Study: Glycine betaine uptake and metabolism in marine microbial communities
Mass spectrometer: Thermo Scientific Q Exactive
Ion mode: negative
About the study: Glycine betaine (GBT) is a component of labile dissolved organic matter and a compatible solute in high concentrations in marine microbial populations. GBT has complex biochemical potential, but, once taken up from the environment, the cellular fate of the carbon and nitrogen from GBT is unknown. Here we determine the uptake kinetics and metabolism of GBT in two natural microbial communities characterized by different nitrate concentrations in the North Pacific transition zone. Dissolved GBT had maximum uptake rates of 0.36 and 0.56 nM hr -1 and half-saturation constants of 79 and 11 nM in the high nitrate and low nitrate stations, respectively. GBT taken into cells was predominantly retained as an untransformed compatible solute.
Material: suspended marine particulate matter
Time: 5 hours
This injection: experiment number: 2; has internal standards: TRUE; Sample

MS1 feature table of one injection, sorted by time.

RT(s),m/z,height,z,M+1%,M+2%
1244,162.0665,5.9e5,-,-,-
1244,137.0347,5.8e5,-,-,-
1244,138.0663,5.4e5,-,-,-
1244,186.0779,5.3e5,-,-,-
1244,147.0667,5.2e5,-,-,-
1244,160.0509,5.0e5,-,-,-
1244,96.0080,4.9e5,-,-,-
1244,172.0622,4.8e5,-,-,-
1244,161.0461,4.7e5,-,-,-
1244,113.0345,4.7e5,-,-,-
1244,152.0457,4.6e5,-,-,-
1244,202.0731,4.5e5,-,-,-
1244,177.0775,4.5e5,-,-,-
1244,119.0241,4.5e5,-,-,-
1244,173.0462,4.4e5,-,-,-
1244,146.0351,4.2e5,-,-,-
1244,140.0456,4.2e5,-,-,-
1244,187.0621,4.0e5,-,-,-
1244,139.0503,3.6e5,-,-,-
1244,146.0715,3.6e5,-,-,-
1244,190.0729,3.6e5,-,-,-
1244,96.0556,3.3e5,-,-,-
1244,166.0614,3.3e5,-,-,-
1244,127.0502,3.2e5,-,-,-
1244,178.0616,3.0e5,-,-,-
1244,205.0728,2.9e5,-,-,-
1244,216.0888,2.5e5,-,-,-
1244,151.0616,2.2e5,-,-,-
1244,108.0556,2.2e5,-,-,-
1244,165.0775,2.1e5,-,-,-
1244,94.0286,2.1e5,-,-,-
1244,129.0294,1.8e5,-,-,-
1244,100.0029,1.7e5,-,-,-
1244,191.0934,1.6e5,-,-,-
1245,190.9744,1.8e5,-,-,-
1245,246.9301,2.2e5,-,-,-
1245,133.9841,1.6e5,-,-,-
1248,206.9522,2.3e5,-,-,-
1248,89.0232,1.5e5,-,-,-
1248,134.9809,1.4e5,-,-,-
1248,304.9207,1.0e5,-,-,-
1249,232.9239,1.2e5,-,-,-
1250,115.0291,1.8e5,-,-,-
1251,214.9334,1.7e5,-,-,-
1252,146.0715,2.5e5,-,-,-
1253,61.0269,3.4e5,-,-,-
1253,138.0188,2.3e5,-,-,-
1253,184.0623,1.9e5,-,-,-
1253,188.0573,1.7e5,-,-,-
1253,174.0667,1.7e5,-,-,-
1253,161.0825,1.4e5,-,-,-
1253,249.9702,1.3e5,-,-,-
1253,243.1001,1.2e5,-,-,-
1254,248.9225,1.2e5,-,-,-
1254,119.0605,1.2e5,-,-,-
1254,159.0305,9.5e4,-,-,-
1254,165.0187,8.8e4,-,-,-
1255,112.9846,1.2e5,-,-,-
1256,256.9466,1.5e5,-,-,-
1256,158.0464,1.3e5,-,-,-
1256,203.9285,1.2e5,-,-,-
1257,157.0512,6.3e5,-,-,-
1257,189.0777,4.4e5,-,-,-
1257,61.0273,2.5e5,-,-,-
1257,228.0891,1.6e5,-,-,-
1257,129.0548,1.0e5,-,-,-
1257,180.0772,9.9e4,-,-,-
1257,240.0890,9.5e4,-,-,-
1258,130.0401,5.7e5,-,-,-
1258,187.0620,4.0e5,-,-,-
1258,202.0731,3.1e5,-,-,-
1258,110.0430,2.7e5,-,-,-
1258,173.0826,2.7e5,-,-,-
1258,134.0714,2.6e5,-,-,-
1258,127.0503,2.5e5,-,-,-
1258,135.0555,2.1e5,-,-,-
1258,114.9352,1.6e5,-,-,-
1258,200.0939,1.1e5,-,-,-
1258,226.0732,1.1e5,-,-,-
1258,135.0667,9.6e4,-,-,-
1259,90.0086,5.1e5,-,-,-
1259,93.0082,3.3e5,-,-,-
1259,142.0402,1.2e5,-,-,-
1259,174.0779,1.1e5,-,-,-
1260,60.8696,5.4e5,-,-,-
1260,111.0553,5.1e5,-,-,-
1260,94.0035,2.7e5,-,-,-
1260,193.0726,2.6e5,-,-,-
1260,160.0622,2.3e5,-,-,-
1260,191.0934,1.9e5,-,-,-
1260,115.0139,1.9e5,-,-,-
1260,165.0775,1.9e5,-,-,-
1260,73.0157,1.8e5,-,-,-
1260,108.0555,1.8e5,-,-,-
1260,112.0393,1.7e5,-,-,-
1260,203.0935,1.6e5,-,-,-
1260,147.0303,1.5e5,-,-,-
1260,126.0299,1.5e5,-,-,-
1260,185.0827,1.1e5,-,-,-
1261,61.1145,7.6e5,-,-,-
